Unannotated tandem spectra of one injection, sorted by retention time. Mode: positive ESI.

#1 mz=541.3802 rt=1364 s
104.0650 , 12 | 242.9410 , 8 | 374.1841 , 11 | 429.2750 , 22 | 430.2910 , 97 | 483.3320 , 10
485.3250 , 13 | 485.9140 , 6 | 486.3530 , 100 | 507.3151 , 9

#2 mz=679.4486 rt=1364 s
137.0650 , 54 | 184.0271 , 72 | 185.0700 , 21 | 193.1130 , 30 | 441.2561 , 20 | 511.2450 , 100
549.4670 , 13 | 567.3520 , 82 | 623.4370 , 53 | 661.5040 , 22

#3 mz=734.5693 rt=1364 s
86.1090 , 3 | 100.0281 , 2 | 142.0941 , 11 | 156.0970 , 5 | 184.0000 , 100 | 184.7850 , 3
370.2900 , 5 | 636.5291 , 5

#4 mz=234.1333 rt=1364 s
56.9751 , 11 | 83.0500 , 15 | 89.0340 , 15 | 111.0321 , 49 | 121.9760 , 13 | 129.1120 , 15
155.0800 , 66 | 173.0530 , 86 | 199.1730 , 16 | 217.1460 , 100

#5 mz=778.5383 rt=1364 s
86.0690 , 4 | 124.9651 , 3 | 184.0360 , 100 | 185.0840 , 15 | 355.0980 , 2 | 356.1060 , 2
368.1790 , 3 | 596.5600 , 4 | 720.5070 , 3

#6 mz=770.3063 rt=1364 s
80.9910 , 9 | 95.0640 , 15 | 97.0551 , 12 | 109.0081 , 9 | 111.0661 , 7 | 184.0700 , 63
314.3260 , 100 | 328.2380 , 12 | 646.5470 , 6 | 711.4160 , 11

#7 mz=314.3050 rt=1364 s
56.9491 , 20 | 61.9361 , 16 | 71.0611 , 8 | 81.0731 , 40 | 91.0301 , 100 | 91.9940 , 56
99.0760 , 8 | 148.9561 , 42 | 150.0430 , 33 | 225.1070 , 67

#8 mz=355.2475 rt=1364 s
56.9530 , 29 | 71.0870 , 11 | 72.9501 , 64 | 91.1100 , 63 | 95.0571 , 10 | 109.0171 , 9
249.1180 , 16 | 267.1471 , 11 | 268.9871 , 21 | 285.0280 , 100

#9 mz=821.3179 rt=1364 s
95.0290 , 17 | 184.0480 , 100 | 184.9300 , 21 | 304.1660 , 13 | 490.2650 , 29 | 534.1200 , 16
638.5961 , 66 | 744.2820 , 26 | 753.4991 , 18 | 762.4540 , 31

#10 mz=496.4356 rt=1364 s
86.0701 , 5 | 104.1380 , 67 | 184.0891 , 100 | 313.2870 , 4 | 368.3560 , 5 | 478.3890 , 15

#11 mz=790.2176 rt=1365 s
86.0621 , 4 | 104.1330 , 3 | 184.0851 , 43 | 185.0141 , 5 | 230.2101 , 93 | 231.1561 , 100

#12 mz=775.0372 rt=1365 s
184.0490 , 100 | 383.6750 , 16 | 425.7380 , 13 | 467.8970 , 28 | 509.9211 , 39 | 513.6100 , 13
541.9421 , 21 | 563.6591 , 11 | 577.9490 , 14 | 714.9050 , 17

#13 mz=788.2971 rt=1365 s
109.1010 , 6 | 184.0770 , 92 | 185.0620 , 15 | 266.9110 , 6 | 267.3110 , 58 | 268.2620 , 100
310.2840 , 18 | 311.2970 , 41 | 504.0790 , 5 | 606.4050 , 7

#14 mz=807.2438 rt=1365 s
86.0741 , 5 | 184.0081 , 100 | 185.0410 , 21 | 186.1140 , 8 | 230.2410 , 15 | 231.2820 , 15
791.2440 , 6

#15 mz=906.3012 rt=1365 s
81.0770 , 82 | 142.0350 , 100 | 221.0280 , 47 | 224.9960 , 48 | 238.9921 , 46 | 299.0620 , 48
355.0050 , 74 | 358.7430 , 47 | 359.1490 , 74 | 429.1180 , 74

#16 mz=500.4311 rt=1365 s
74.0250 , 98 | 85.0650 , 9 | 203.0960 , 11 | 262.2851 , 11 | 264.2340 , 10 | 314.2591 , 100
388.0231 , 12 | 444.1540 , 31 | 444.4641 , 12 | 465.4820 , 7

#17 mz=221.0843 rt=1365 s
57.0201 , 4 | 72.9591 , 8 | 74.9911 , 4 | 91.0160 , 24 | 93.0260 , 14 | 97.0480 , 4
121.1490 , 5 | 148.9801 , 100 | 177.1230 , 9 | 181.0100 , 4

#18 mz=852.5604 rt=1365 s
146.8821 , 3 | 184.0741 , 100 | 305.9750 , 7 | 307.0381 , 8 | 307.8501 , 6 | 575.5330 , 3
577.4140 , 5 | 670.4871 , 6 | 671.4780 , 14 | 795.5750 , 6

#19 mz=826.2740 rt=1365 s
86.0390 , 10 | 146.9281 , 16 | 184.0950 , 32 | 549.4700 , 10 | 621.5261 , 7 | 643.5350 , 100
644.1750 , 4 | 767.4681 , 32

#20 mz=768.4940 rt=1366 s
86.0631 , 11 | 162.9320 , 17 | 184.0130 , 100 | 547.5790 , 4 | 585.4120 , 4 | 644.5331 , 3
709.5291 , 29

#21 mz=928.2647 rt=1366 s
285.1020 , 27 | 286.8710 , 22 | 301.0210 , 39 | 355.0690 , 59 | 355.9070 , 34 | 357.0370 , 100
358.0370 , 28 | 358.9380 , 35 | 360.0050 , 32 | 361.0870 , 48

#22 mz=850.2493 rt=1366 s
86.0721 , 7 | 184.1580 , 35 | 230.1711 , 100 | 299.1880 , 13 | 303.9541 , 10 | 305.9240 , 7
354.9920 , 12 | 573.7930 , 10 | 667.6400 , 7 | 790.1490 , 17

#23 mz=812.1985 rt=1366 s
184.0950 , 100 | 186.1360 , 7 | 267.9450 , 15 | 314.2620 , 13 | 362.9940 , 8 | 450.4400 , 13
629.4661 , 12 | 735.4070 , 10 | 752.5430 , 20 | 753.4170 , 26

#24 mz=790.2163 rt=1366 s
86.0180 , 4 | 104.0920 , 2 | 184.0620 , 100 | 185.0600 , 4 | 186.0640 , 3 | 230.2900 , 12
231.2390 , 29 | 232.2450 , 20 | 314.1980 , 2 | 609.4650 , 5

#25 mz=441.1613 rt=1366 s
56.9530 , 11 | 95.0750 , 11 | 99.0680 , 100 | 135.1121 , 12 | 159.0980 , 26 | 181.0451 , 13
315.2250 , 16 | 352.0951 , 42 | 381.4320 , 28 | 385.1261 , 21

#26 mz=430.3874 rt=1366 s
57.0301 , 11 | 71.0940 , 10 | 163.1411 , 20 | 164.0950 , 12 | 165.0790 , 100 | 166.0580 , 55
177.0701 , 10 | 191.0930 , 11 | 205.1360 , 14 | 206.1870 , 11

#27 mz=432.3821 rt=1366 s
57.0041 , 7 | 69.0151 , 6 | 71.0770 , 5 | 119.0960 , 100 | 135.0401 , 33 | 165.1310 , 11
166.0890 , 9 | 167.0511 , 23 | 167.9910 , 10 | 432.3850 , 26

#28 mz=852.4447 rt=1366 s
86.0601 , 14 | 104.0220 , 10 | 146.9720 , 17 | 183.9931 , 20 | 305.9930 , 100 | 575.5961 , 25
647.4490 , 7 | 669.5081 , 100 | 793.2950 , 8 | 793.6271 , 14

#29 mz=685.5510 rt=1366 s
184.0551 , 18 | 221.1410 , 4 | 225.1391 , 5 | 239.1661 , 7 | 356.1670 , 4 | 359.0891 , 7
360.0050 , 8 | 379.2290 , 5 | 570.5980 , 100 | 571.1931 , 4

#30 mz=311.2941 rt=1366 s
56.9901 , 21 | 69.0201 , 15 | 71.0780 , 12 | 73.0431 , 19 | 83.0480 , 9 | 91.0430 , 20
97.0330 , 12 | 221.1210 , 81 | 225.0311 , 44 | 239.0370 , 100

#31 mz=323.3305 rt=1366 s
56.9680 , 88 | 71.0331 , 81 | 80.9340 , 52 | 83.0630 , 80 | 85.0011 , 73 | 95.0340 , 100
97.0930 , 71 | 109.1110 , 75 | 123.1310 , 64 | 305.2361 , 57

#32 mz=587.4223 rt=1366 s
291.1380 , 20 | 325.2040 , 9 | 347.1971 , 100 | 403.2260 , 32 | 441.4160 , 25 | 459.2851 , 8
475.2391 , 8 | 514.4110 , 11 | 531.3591 , 24 | 569.4581 , 14

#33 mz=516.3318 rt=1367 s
56.9421 , 11 | 85.0261 , 6 | 102.1380 , 65 | 119.0621 , 20 | 127.0780 , 16 | 155.0200 , 9
327.2281 , 65 | 355.3070 , 100 | 404.1990 , 15 | 460.2740 , 17

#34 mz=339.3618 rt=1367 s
56.9790 , 97 | 68.9680 , 76 | 71.1040 , 50 | 81.0520 , 48 | 83.0530 , 89 | 95.1100 , 51
97.0900 , 86 | 111.0981 , 51 | 283.1450 , 100 | 322.3130 , 46

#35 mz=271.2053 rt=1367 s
57.0191 , 100 | 68.9441 , 43 | 70.9971 , 48 | 88.0920 , 47 | 95.0990 , 48 | 109.0520 , 45
142.0421 , 55 | 147.1500 , 80 | 215.1820 , 51 | 229.0160 , 86

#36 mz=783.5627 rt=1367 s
86.0830 , 6 | 125.0160 , 2 | 183.9980 , 100 | 185.0741 , 33 | 186.0811 , 24 | 187.1361 , 3

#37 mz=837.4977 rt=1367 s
86.1080 , 12 | 146.9860 , 24 | 184.0681 , 18 | 547.5571 , 10 | 569.4620 , 69 | 576.6711 , 2
654.6660 , 6 | 693.4540 , 52 | 693.9800 , 5 | 752.5690 , 100

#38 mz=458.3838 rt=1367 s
56.9921 , 8 | 109.1210 , 21 | 127.0051 , 100 | 181.0511 , 33 | 185.0030 , 11 | 199.0491 , 17
203.0421 , 50 | 308.3091 , 54 | 346.0050 , 8 | 402.1830 , 72

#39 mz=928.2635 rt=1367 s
286.9021 , 84 | 287.2301 , 77 | 300.1151 , 39 | 355.0251 , 72 | 355.8820 , 45 | 356.8751 , 70
358.0260 , 100 | 359.1171 , 63 | 360.0920 , 38 | 360.8990 , 67

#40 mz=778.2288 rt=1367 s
85.9900 , 7 | 147.0110 , 9 | 184.0871 , 100 | 285.0080 , 7 | 299.0981 , 9 | 355.0410 , 27
358.9680 , 8 | 428.9750 , 10 | 513.0040 , 9 | 595.4771 , 18

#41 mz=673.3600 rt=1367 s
184.0930 , 35 | 314.3550 , 100 | 314.8530 , 3 | 506.8771 , 2 | 549.1411 , 3 | 656.4260 , 34

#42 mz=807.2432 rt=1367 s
86.0411 , 4 | 104.0961 , 2 | 124.9581 , 3 | 184.0231 , 100 | 185.0280 , 23 | 186.0800 , 16
549.5330 , 12 | 626.5901 , 3 | 665.3911 , 3

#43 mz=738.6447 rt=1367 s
86.0680 , 6 | 184.0981 , 100 | 185.0650 , 27 | 186.0311 , 11 | 722.7410 , 4

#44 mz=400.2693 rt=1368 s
56.9700 , 100 | 71.0320 , 61 | 84.9980 , 82 | 88.0281 , 68 | 101.0890 , 52 | 111.0150 , 68
198.9571 , 79 | 249.1660 , 85 | 267.1880 , 73 | 277.1820 , 89

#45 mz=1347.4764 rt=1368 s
463.7811 , 42 | 532.4980 , 39 | 546.7731 , 29 | 590.0471 , 29 | 616.9691 , 66 | 617.8370 , 57
648.9250 , 36 | 649.8890 , 41 | 676.0261 , 100 | 676.9750 , 93

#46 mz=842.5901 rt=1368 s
104.0310 , 2 | 184.0540 , 100 | 185.0790 , 2 | 250.3060 , 4 | 262.2201 , 28 | 264.3240 , 8
280.3330 , 4 | 464.3630 , 6 | 518.4770 , 3 | 659.4340 , 4

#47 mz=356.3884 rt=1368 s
57.0451 , 62 | 69.0030 , 19 | 71.0680 , 23 | 72.9861 , 47 | 83.0610 , 25 | 91.0470 , 45
284.9880 , 21 | 285.8990 , 35 | 286.2350 , 17 | 314.3820 , 100

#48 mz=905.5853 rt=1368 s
133.0051 , 31 | 183.9700 , 56 | 267.1991 , 32 | 310.2361 , 41 | 540.5110 , 55 | 626.4850 , 74
627.6390 , 34 | 628.6390 , 100 | 664.6020 , 49 | 723.6410 , 38

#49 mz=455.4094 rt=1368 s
56.9491 , 26 | 71.0380 , 19 | 83.1100 , 11 | 95.0860 , 14 | 109.1131 , 15 | 167.1580 , 13
213.2260 , 13 | 231.1111 , 100 | 343.0681 , 20 | 399.2080 , 65

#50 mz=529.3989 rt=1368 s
104.1291 , 66 | 184.0240 , 100 | 473.2900 , 3 | 511.4460 , 16

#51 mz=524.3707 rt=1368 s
86.0830 , 5 | 104.1021 , 75 | 184.0641 , 100 | 258.1000 , 3 | 341.3750 , 3 | 465.4841 , 2
506.3570 , 19

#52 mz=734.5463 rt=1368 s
86.0830 , 5 | 184.0081 , 100 | 185.0500 , 45 | 186.0430 , 45 | 187.1120 , 13 | 188.0710 , 3
734.5551 , 8

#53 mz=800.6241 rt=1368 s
184.0211 , 19 | 265.2520 , 8 | 380.9521 , 4 | 381.3470 , 100 | 603.5920 , 33 | 663.5680 , 3

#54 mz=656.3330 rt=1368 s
183.9960 , 2 | 314.2780 , 42 | 315.2770 , 100 | 315.8391 , 3

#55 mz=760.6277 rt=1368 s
86.0580 , 8 | 125.0020 , 2 | 146.9380 , 7 | 184.0661 , 100 | 185.0410 , 5 | 186.0820 , 2
577.6200 , 73 | 701.6420 , 17

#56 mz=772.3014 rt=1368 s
69.0101 , 12 | 83.0090 , 12 | 97.0740 , 11 | 184.0860 , 100 | 221.0971 , 13 | 224.9520 , 19
268.2460 , 23 | 294.1630 , 11 | 490.1210 , 74 | 534.1110 , 26

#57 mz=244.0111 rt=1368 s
54.8941 , 82 | 72.9841 , 25 | 83.0480 , 100 | 112.0040 , 8 | 129.9310 , 5 | 157.8720 , 5
159.9180 , 25 | 188.0090 , 6 | 215.9140 , 9 | 226.0850 , 4

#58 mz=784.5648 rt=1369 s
86.0241 , 7 | 184.0331 , 100 | 185.1310 , 13 | 186.0720 , 13 | 187.0470 , 4 | 601.6490 , 2

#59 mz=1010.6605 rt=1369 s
250.2570 , 100 | 250.7751 , 3 | 264.2901 , 4 | 268.1740 , 9 | 488.5571 , 10 | 490.4820 , 2
506.5670 , 26 | 569.4970 , 2 | 992.7291 , 5 | 1010.6670 , 7

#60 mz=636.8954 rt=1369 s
384.8221 , 50 | 400.9540 , 82 | 412.6520 , 54 | 412.9870 , 47 | 428.8111 , 86 | 470.9570 , 71
484.8281 , 53 | 512.8110 , 100 | 555.0771 , 51 | 581.2661 , 94

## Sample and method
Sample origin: Homo sapiens
MS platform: Orbitrap Eclipse
Sample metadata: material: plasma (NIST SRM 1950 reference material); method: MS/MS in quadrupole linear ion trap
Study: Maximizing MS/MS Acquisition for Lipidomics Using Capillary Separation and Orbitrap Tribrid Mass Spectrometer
